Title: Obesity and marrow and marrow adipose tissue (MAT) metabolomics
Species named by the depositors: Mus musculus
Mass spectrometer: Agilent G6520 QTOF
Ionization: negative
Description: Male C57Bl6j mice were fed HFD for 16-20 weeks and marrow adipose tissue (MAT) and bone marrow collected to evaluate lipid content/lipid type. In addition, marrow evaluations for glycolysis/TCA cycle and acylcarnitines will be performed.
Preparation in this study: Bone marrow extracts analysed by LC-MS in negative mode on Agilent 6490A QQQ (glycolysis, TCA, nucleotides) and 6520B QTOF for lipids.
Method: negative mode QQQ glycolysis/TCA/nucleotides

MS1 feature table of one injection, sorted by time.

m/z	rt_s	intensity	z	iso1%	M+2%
365.891	8	4.6e2	-	-	-
335.901	8	3.4e2	-	-	-
209.932	11	5.3e2	-	-	-
248.046	12	7.0e2	-	-	-
311.173	13	5.7e2	-	-	-
285.101	13	3.6e2	-	-	-
461.268	15	7.4e2	-	-	-
517.278	15	3.2e2	-	-	-
198.952	16	4.7e2	-	-	-
501.263	16	3.7e2	-	-	-
248.043	17	4.4e2	-	-	-
314.903	18	4.2e2	-	-	-
172.840	19	3.8e2	-	-	-
472.244	19	3.6e2	-	-	-
274.053	20	7.1e2	-	-	-
270.899	20	4.9e2	-	-	-
515.286	21	3.2e2	-	-	-
293.175	22	3.5e2	-	-	-
365.892	23	5.3e2	-	-	-
329.095	23	4.8e2	-	-	-
265.147	24	4.9e2	-	-	-
326.023	24	3.8e2	-	-	-
209.934	25	6.6e2	-	-	-
119.035	25	5.7e2	-	-	-
116.073	25	5.0e2	-	-	-
290.906	26	4.6e2	-	-	-
348.875	26	3.7e2	-	-	-
180.989	26	3.2e2	-	-	-
470.258	27	4.3e2	-	-	-
269.247	28	4.7e2	-	-	-
173.958	28	4.4e2	-	-	-
331.097	28	3.0e2	-	-	-
330.921	29	8.6e2	-	-	-
501.270	29	4.3e2	-	-	-
337.902	29	3.2e2	-	-	-
253.019	30	3.9e2	-	-	-
253.217	31	6.0e2	-	-	-
130.992	32	3.9e2	-	-	-
285.102	32	3.3e2	-	-	-
316.060	32	2.8e2	-	-	-
